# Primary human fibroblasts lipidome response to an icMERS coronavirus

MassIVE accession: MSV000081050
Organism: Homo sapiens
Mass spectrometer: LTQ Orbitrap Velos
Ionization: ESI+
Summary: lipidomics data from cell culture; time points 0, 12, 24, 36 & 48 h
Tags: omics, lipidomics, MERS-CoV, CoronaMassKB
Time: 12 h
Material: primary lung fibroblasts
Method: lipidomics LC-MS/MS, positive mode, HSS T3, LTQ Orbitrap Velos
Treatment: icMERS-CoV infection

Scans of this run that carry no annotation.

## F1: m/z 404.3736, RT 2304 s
144.010 90
268.265 100
274.058 93
291.321 90
384.672 100

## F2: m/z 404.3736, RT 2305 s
151.009 68
152.089 9
231.169 8
265.169 11
330.119 18
331.151 7
341.147 10
343.914 16
358.295 10
360.049 8
368.245 10
369.209 11
386.237 69
387.282 100

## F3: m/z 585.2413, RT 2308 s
211.198 29
340.081 20
500.072 2
525.412 3
527.331 3
566.230 8
567.530 24
568.277 100

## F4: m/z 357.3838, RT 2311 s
147.159 36
209.076 23
212.232 36
227.129 22
229.142 44
269.172 71
272.049 22
284.303 49
296.304 100
297.196 35
301.248 88
315.351 31
340.324 99
348.836 27

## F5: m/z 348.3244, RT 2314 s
151.172 22
200.892 20
216.137 19
230.219 29
261.155 18
263.010 21
288.275 32
290.028 17
303.780 32
313.380 42
330.331 100
331.310 50
332.213 21
340.348 37

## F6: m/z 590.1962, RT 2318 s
473.546 11
478.552 6
505.383 17
512.433 10
527.472 6
529.524 9
530.693 6
532.573 7
543.616 6
554.178 7
571.714 61
572.715 61
573.620 100
581.942 10

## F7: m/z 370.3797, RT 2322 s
129.064 15
147.129 16
241.223 12
259.146 46
268.304 13
283.164 14
287.063 4
311.313 5
315.138 6
327.322 5
353.363 100
354.250 10
355.170 28
356.149 4

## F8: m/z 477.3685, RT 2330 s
209.231 12
319.278 7
350.297 7
393.170 7
417.066 16
418.313 11
419.280 12
421.396 17
432.409 15
445.519 8
459.404 100
460.448 37
461.457 8
469.116 20

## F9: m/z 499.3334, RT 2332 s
387.208 14
443.271 100
499.334 16

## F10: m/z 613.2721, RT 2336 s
357.058 20
358.177 26
449.539 14
516.016 13
537.501 24
550.553 19
553.225 14
556.494 14
567.598 17
569.404 25
571.520 17
578.729 19
595.377 100
596.503 19

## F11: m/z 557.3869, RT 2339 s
371.312 8
472.151 16
483.518 10
495.749 11
497.477 7
499.317 9
501.415 10
512.762 13
521.447 8
527.278 16
538.708 7
539.424 53
540.550 100
549.046 16

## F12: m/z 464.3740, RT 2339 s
97.901 19
128.954 25
129.828 21
132.897 17
174.015 20
231.158 19
247.720 19
252.926 19
279.138 23
302.844 21
326.101 19
464.380 100

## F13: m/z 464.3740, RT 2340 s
419.285 100
446.387 8
447.303 14

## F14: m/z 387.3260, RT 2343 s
109.048 3
149.037 4
172.976 11
201.091 100
217.082 2
219.179 12
239.142 2
329.376 3
331.132 27
332.242 3
351.382 3
352.350 9
369.408 14
370.450 12

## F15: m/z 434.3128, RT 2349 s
275.260 18
276.222 22
290.249 17
293.218 19
294.185 19
311.228 63
320.906 17
322.693 81
323.717 15
336.263 14
374.250 17
399.155 22
416.383 100
417.390 73

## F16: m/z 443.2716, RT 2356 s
117.951 1
274.279 1
324.326 2
331.146 11
387.208 60
443.270 100

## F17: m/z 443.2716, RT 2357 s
303.142 4
317.313 3
324.316 4
331.289 6
358.017 3
369.286 3
383.170 7
385.186 6
387.322 100
396.862 3
407.452 3
413.827 3
425.438 31
426.491 3

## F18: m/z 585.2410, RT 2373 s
211.162 22
279.299 6
311.268 7
340.026 16
419.421 12
473.467 15
481.397 6
500.135 10
511.458 7
525.382 8
527.385 22
566.649 16
567.522 73
568.419 100

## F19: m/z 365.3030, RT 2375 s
123.144 6
151.139 6
177.140 7
179.204 12
195.209 6
225.164 10
235.256 6
239.298 11
267.310 8
281.294 16
306.177 6
329.401 42
347.404 100
348.406 32

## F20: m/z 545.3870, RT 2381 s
401.479 12
423.497 15
459.971 15
461.547 15
485.305 31
487.026 15
487.665 13
500.476 53
501.776 22
509.671 26
510.527 29
511.661 27
527.313 100
528.139 49

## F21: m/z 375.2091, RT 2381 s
128.954 2
263.083 17
319.146 69
375.208 100

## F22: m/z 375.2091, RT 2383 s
109.128 7
123.074 3
237.264 2
263.175 5
300.785 3
316.099 3
318.214 6
319.177 100
320.229 14
331.171 4
339.261 2
357.312 11
358.291 3
359.192 8

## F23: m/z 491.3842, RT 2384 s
270.256 17
271.168 5
275.251 6
403.347 10
406.129 11
407.378 7
431.446 11
432.258 5
433.404 16
434.338 12
435.313 17
473.440 100
474.472 13
483.034 14

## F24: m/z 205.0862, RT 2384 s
107.086 34
112.017 32
135.118 46
162.930 100
163.947 37
164.921 75
177.976 27
187.924 85
190.083 31

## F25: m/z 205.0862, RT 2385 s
95.046 24
118.057 10
130.110 11
133.072 15
135.072 10
147.186 54
149.081 27
162.991 13
163.994 100
187.125 5

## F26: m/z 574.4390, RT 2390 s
262.220 31
330.013 35
339.386 66
383.429 30
455.472 36
487.471 89
515.727 43
516.655 31
518.399 71
529.802 29
538.611 29
555.896 31
556.638 100
557.551 91

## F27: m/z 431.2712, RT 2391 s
98.984 14
149.024 6
208.954 4
210.949 3
311.295 4
319.146 14
375.208 100
431.270 12

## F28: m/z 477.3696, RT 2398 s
102.105 8
255.243 9
303.332 9
305.160 13
347.417 10
349.317 7
393.096 8
417.081 33
418.691 11
421.343 13
432.283 53
459.457 100
460.412 97
469.001 28

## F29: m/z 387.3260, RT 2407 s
149.059 2
173.125 7
201.106 100
202.067 5
217.214 5
219.119 8
243.204 4
329.266 2
369.399 11
370.382 2

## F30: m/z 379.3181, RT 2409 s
123.077 52
181.194 30
183.154 34
193.162 62
207.214 38
225.230 35
239.283 47
263.248 35
281.277 34
321.120 34
337.212 38
343.377 95
347.361 41
362.340 100

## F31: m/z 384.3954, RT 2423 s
175.115 5
184.024 5
211.207 8
272.337 5
310.366 23
323.389 38
325.292 6
328.283 8
337.366 7
339.395 10
342.213 6
349.265 14
366.421 100
367.399 53

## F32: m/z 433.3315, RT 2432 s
83.004 5
85.040 60
99.028 23
127.008 97
141.061 99
148.954 14
166.979 7
261.151 3
275.064 99
289.086 75
293.152 100
307.181 57
320.928 7
415.446 8

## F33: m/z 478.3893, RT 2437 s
154.048 6
419.365 3
420.776 3
433.358 17
434.388 100
461.478 13
462.465 3

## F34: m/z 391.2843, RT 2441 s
71.047 13
113.062 29
148.993 100
166.973 18
261.248 14
278.247 2
279.184 91
363.278 3
373.427 7

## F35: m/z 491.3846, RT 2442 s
270.266 11
307.366 9
345.371 6
379.169 10
406.172 10
417.495 13
431.495 32
433.519 23
435.316 17
449.463 11
463.422 6
473.535 100
474.454 9
483.182 15

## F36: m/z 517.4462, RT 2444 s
251.215 3
363.352 14
405.335 100
406.424 2
445.447 4
461.345 2
502.480 12
517.450 16

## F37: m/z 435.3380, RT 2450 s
127.021 30
128.103 36
141.017 59
142.137 27
276.191 29
277.240 28
290.180 28
291.224 35
295.285 29
309.217 26
322.955 30
375.299 28
377.409 29
417.483 100

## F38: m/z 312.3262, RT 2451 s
111.023 6
118.119 6
128.955 8
213.104 6
227.181 7
250.869 10
252.290 26
253.317 16
267.228 11
271.197 7
294.333 54
295.365 13
303.834 6
312.331 100

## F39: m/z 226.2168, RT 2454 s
105.041 23
111.018 5
122.090 11
123.117 8
124.152 6
142.076 8
155.110 6
166.083 98
167.087 100
180.155 19
185.157 24
198.254 18
208.144 94
209.119 5

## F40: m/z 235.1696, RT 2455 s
109.046 3
118.033 100
122.951 3
137.075 3
150.944 6
157.005 3
165.113 2
176.952 5
179.075 18
193.061 5
217.001 21

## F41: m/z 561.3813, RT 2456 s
363.319 8
417.498 13
443.294 10
476.448 10
477.512 15
480.282 7
500.006 12
501.421 30
503.166 45
503.992 8
516.020 12
534.534 11
543.454 100
544.480 41

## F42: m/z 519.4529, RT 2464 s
253.120 5
364.348 11
365.337 17
405.341 10
406.347 87
407.344 100
434.090 5
447.496 5
459.318 7
501.398 32
502.425 5
503.460 5
504.449 20
510.972 5

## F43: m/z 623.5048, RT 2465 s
312.150 13
313.368 46
337.343 17
361.383 15
531.627 18
539.350 25
551.516 15
563.010 17
567.471 18
577.319 24
605.548 100
606.712 37
615.225 37
623.506 45

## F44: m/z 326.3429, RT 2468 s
132.118 23
139.158 22
183.232 10
211.264 11
214.257 15
226.201 18
250.187 11
250.984 100
266.114 25
267.226 23
267.960 16
281.204 15
308.253 78
309.233 48

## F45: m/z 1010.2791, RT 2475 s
340.068 11
548.594 2
608.371 3
618.431 3
636.353 100
654.399 52
892.846 3
923.604 5
925.519 8
992.212 3
993.017 6

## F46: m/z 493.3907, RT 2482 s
265.185 7
349.273 29
357.349 10
391.312 11
433.360 53
434.522 11
435.369 21
448.480 11
457.527 12
461.458 9
475.536 100
476.500 9
482.793 7
484.527 13

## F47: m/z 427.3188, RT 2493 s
111.053 10
129.014 25
143.040 7
185.120 18
217.127 19
269.138 100
287.168 22
297.284 8
307.269 45
308.303 7
315.232 9
409.392 47
410.374 16
418.988 6

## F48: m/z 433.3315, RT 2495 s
85.069 40
99.065 16
127.048 68
141.073 73
148.980 8
275.100 77
289.104 100
293.172 26
307.205 27
415.436 2

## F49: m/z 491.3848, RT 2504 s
163.085 3
328.198 5
329.292 3
391.885 6
417.448 7
431.397 20
432.434 11
433.490 8
446.448 12
447.181 5
456.089 3
473.415 100
474.480 13
483.322 13

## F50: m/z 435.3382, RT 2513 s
85.047 37
86.022 22
127.059 46
141.009 46
142.038 38
275.000 20
276.118 61
277.197 45
290.151 67
291.138 68
295.252 26
322.956 20
377.377 36
417.388 100

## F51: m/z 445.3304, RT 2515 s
83.105 8
85.085 8
139.064 47
141.117 23
149.049 6
167.108 9
287.241 11
289.183 22
305.203 14
307.270 71
341.082 6
427.392 26
429.034 100
436.883 14

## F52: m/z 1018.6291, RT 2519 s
849.772 3
856.717 100
857.836 41
879.680 3
919.645 3
931.676 3
982.504 3
1001.616 3

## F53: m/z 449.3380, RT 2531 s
123.088 12
151.114 5
235.188 5
275.342 5
291.179 9
383.433 7
393.312 7
403.429 9
407.258 5
413.424 5
431.417 100
433.368 5
438.804 5
440.475 5

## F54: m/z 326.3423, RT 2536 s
224.980 1
266.007 1
266.988 3
326.342 100

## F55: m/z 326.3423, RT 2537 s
133.112 8
170.165 9
175.008 15
183.116 17
195.020 7
200.043 7
245.035 9
250.982 100
267.221 27
268.284 12
284.250 12
308.363 50
309.241 26
318.278 7

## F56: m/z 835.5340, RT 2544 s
291.226 8
479.229 6
632.615 7
650.724 11
652.814 9
714.261 7
747.742 12
748.625 38
776.767 100
777.762 9
791.941 6
803.952 9
817.803 10
818.714 11

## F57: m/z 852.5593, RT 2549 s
183.999 23
287.024 67
409.353 13
451.325 13
548.687 14
618.764 14
719.684 21
750.773 18
765.632 100
789.690 17
793.429 23
822.491 16
834.663 77
852.553 42

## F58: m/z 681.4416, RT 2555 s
283.262 26
337.253 46
435.358 25
438.705 27
492.372 23
535.527 24
558.567 100
596.542 73
621.528 68
623.580 85
627.532 24
663.539 86
664.638 61
673.444 64

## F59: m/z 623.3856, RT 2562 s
343.073 11
399.135 49
455.198 100
511.261 50
567.318 2

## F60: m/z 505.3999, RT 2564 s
151.185 6
281.240 5
313.266 6
379.431 6
411.334 7
417.408 8
431.381 6
445.422 11
447.316 11
449.462 8
487.540 100
488.438 15
489.324 5
496.555 11

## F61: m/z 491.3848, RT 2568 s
123.119 19
151.883 16
179.196 15
270.187 23
407.070 18
430.121 19
432.689 21
433.499 59
445.486 47
446.435 100
460.811 15
463.502 28
472.966 31
482.802 61

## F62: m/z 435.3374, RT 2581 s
85.050 22
127.021 37
128.071 31
141.115 35
142.114 23
149.050 13
275.283 21
276.173 35
277.284 35
289.251 29
290.186 45
291.169 56
323.092 19
417.497 100

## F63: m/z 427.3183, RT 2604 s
110.914 10
128.905 13
185.108 8
217.166 13
269.235 100
287.358 29
309.375 10
315.204 49
351.272 9
353.285 11
367.116 16
391.103 8
409.400 69
410.368 12

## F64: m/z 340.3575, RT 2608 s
121.134 12
143.059 12
163.203 12
168.204 26
175.099 12
197.179 18
212.172 14
248.292 18
253.310 21
267.224 25
277.022 12
282.192 26
312.315 13
323.381 100

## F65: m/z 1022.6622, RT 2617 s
339.411 19
488.575 21
518.525 76
521.010 20
548.825 20
626.772 20
740.201 19
873.261 31
934.256 31
937.486 27
962.693 52
978.410 20
987.019 37
1004.731 100

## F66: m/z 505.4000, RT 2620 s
270.328 3
307.374 4
351.351 4
363.376 8
444.749 8
445.436 12
447.519 5
449.281 12
459.675 6
461.396 4
473.550 4
487.495 100
488.260 7
497.060 13

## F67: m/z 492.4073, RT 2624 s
433.232 3
437.256 7
447.302 11
448.384 100
475.433 15
476.548 3

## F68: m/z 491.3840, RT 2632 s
137.077 7
164.992 6
237.287 5
269.255 5
389.416 7
393.371 5
403.162 8
417.437 9
431.425 16
433.453 9
446.339 22
473.509 100
474.449 15
482.773 10

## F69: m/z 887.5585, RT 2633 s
339.386 5
455.388 3
469.473 8
581.527 2
605.584 5
625.611 17
626.675 36
627.625 100
631.742 2
738.072 3
802.770 4
829.567 3
869.639 4

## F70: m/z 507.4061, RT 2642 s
132.066 7
139.096 4
223.187 5
307.331 4
329.281 4
389.417 9
391.427 4
443.508 4
449.053 15
471.572 12
477.132 5
489.537 100
490.452 9
491.338 8

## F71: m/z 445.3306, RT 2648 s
83.027 9
85.001 12
99.055 9
138.994 97
141.051 64
148.996 10
287.096 52
289.077 72
305.215 18
307.146 60
387.213 8
427.434 52
429.068 100
436.899 12

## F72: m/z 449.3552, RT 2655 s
85.116 43
86.065 17
99.021 28
100.065 13
141.065 100
142.081 82
143.064 20
289.151 20
290.180 61
291.140 61
307.178 18
308.160 82
309.180 83
431.428 46

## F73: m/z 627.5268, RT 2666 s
177.127 2
201.183 3
270.323 5
271.331 2
339.385 49
340.353 100
341.353 64
395.395 5
469.513 7
525.708 4
539.763 2
569.536 7
609.692 10
610.638 7

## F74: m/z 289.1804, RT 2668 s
89.080 21
106.111 90
107.129 13
114.124 11
135.080 15
163.165 39
191.107 15
227.276 28
229.255 17
235.292 22
247.220 11
253.298 28
271.207 100
272.226 35

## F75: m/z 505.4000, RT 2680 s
267.217 10
311.191 5
349.161 6
401.278 6
415.487 6
417.195 6
443.103 9
447.525 7
469.492 11
486.504 7
487.568 100
488.461 15
494.507 14
496.926 27

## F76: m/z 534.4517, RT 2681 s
199.239 30
219.061 13
273.746 11
335.268 10
408.493 11
416.025 11
439.510 17
474.280 28
489.502 9
498.834 42
506.575 11
516.452 97
517.446 100
525.825 30

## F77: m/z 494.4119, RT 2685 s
439.326 3
448.340 20
449.405 100
476.539 10
477.357 7

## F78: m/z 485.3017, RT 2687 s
359.258 21
383.424 9
386.393 12
401.390 18
425.050 23
426.276 12
429.518 10
442.303 11
449.518 24
457.476 10
466.553 41
467.491 100
468.503 62
476.795 20

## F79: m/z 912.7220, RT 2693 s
614.416 4
651.768 31
652.641 100
653.553 4
761.722 6
767.010 8
825.695 13
826.452 9
827.541 31
828.516 11
853.617 4
868.060 5
894.450 15
895.679 11

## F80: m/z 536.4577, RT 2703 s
104.107 13
149.045 42
167.056 11
195.137 11
221.084 14
270.170 23
281.051 100
299.062 78
341.015 10
344.976 11
359.027 15
415.038 60
503.109 11
536.463 11

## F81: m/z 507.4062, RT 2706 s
152.963 5
253.092 8
271.049 7
307.147 5
447.323 14
448.333 14
451.485 9
461.515 6
465.460 6
471.415 14
475.326 6
489.443 100
490.537 21
499.032 16

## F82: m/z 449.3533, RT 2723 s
85.046 33
86.033 15
99.028 26
100.019 16
141.037 89
142.034 74
143.033 21
289.041 32
290.122 100
291.112 100
307.261 10
308.184 33
309.191 37
431.492 9

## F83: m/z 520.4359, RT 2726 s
139.072 3
151.178 3
264.166 100
433.777 2
447.414 12
460.493 4
461.726 2
465.260 2
474.444 8
478.563 5
502.528 32
503.414 59
511.347 3
512.138 3

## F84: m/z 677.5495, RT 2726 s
125.000 7
184.074 100
185.077 29
186.078 13

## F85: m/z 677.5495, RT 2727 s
184.005 100
185.006 42
186.043 14
659.641 21
660.618 2

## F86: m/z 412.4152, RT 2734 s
113.096 7
123.105 12
149.092 5
167.150 15
301.109 28
311.248 5
352.386 21
354.295 5
355.996 6
359.418 11
367.247 8
377.369 100
394.309 64
395.355 62

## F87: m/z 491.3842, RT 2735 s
166.086 9
197.192 7
256.967 6
422.947 7
428.505 7
429.396 6
431.388 25
433.458 9
434.233 7
449.681 13
461.425 6
473.474 100
474.402 24
483.091 22

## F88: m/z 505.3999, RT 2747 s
112.950 11
283.105 10
296.332 14
447.755 13
449.162 11
459.217 31
460.500 22
463.498 9
477.272 17
487.541 100
488.577 8
490.392 7
496.576 31
497.510 16

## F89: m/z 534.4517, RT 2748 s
265.256 11
329.327 8
447.403 37
458.512 12
460.560 11
472.394 14
474.032 20
479.422 10
491.479 8
492.699 13
498.658 23
516.489 95
517.479 100
518.510 10

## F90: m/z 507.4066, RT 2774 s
225.044 7
279.347 5
332.295 4
367.295 3
433.466 3
447.421 26
448.470 15
449.436 4
451.310 6
462.512 13
463.334 5
489.448 100
490.540 14
498.697 5

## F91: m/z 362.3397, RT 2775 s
132.136 62
203.171 14
205.202 21
250.148 30
264.274 13
270.256 20
277.246 24
287.053 28
307.198 46
319.185 23
326.167 15
344.369 100
345.293 36
346.299 17
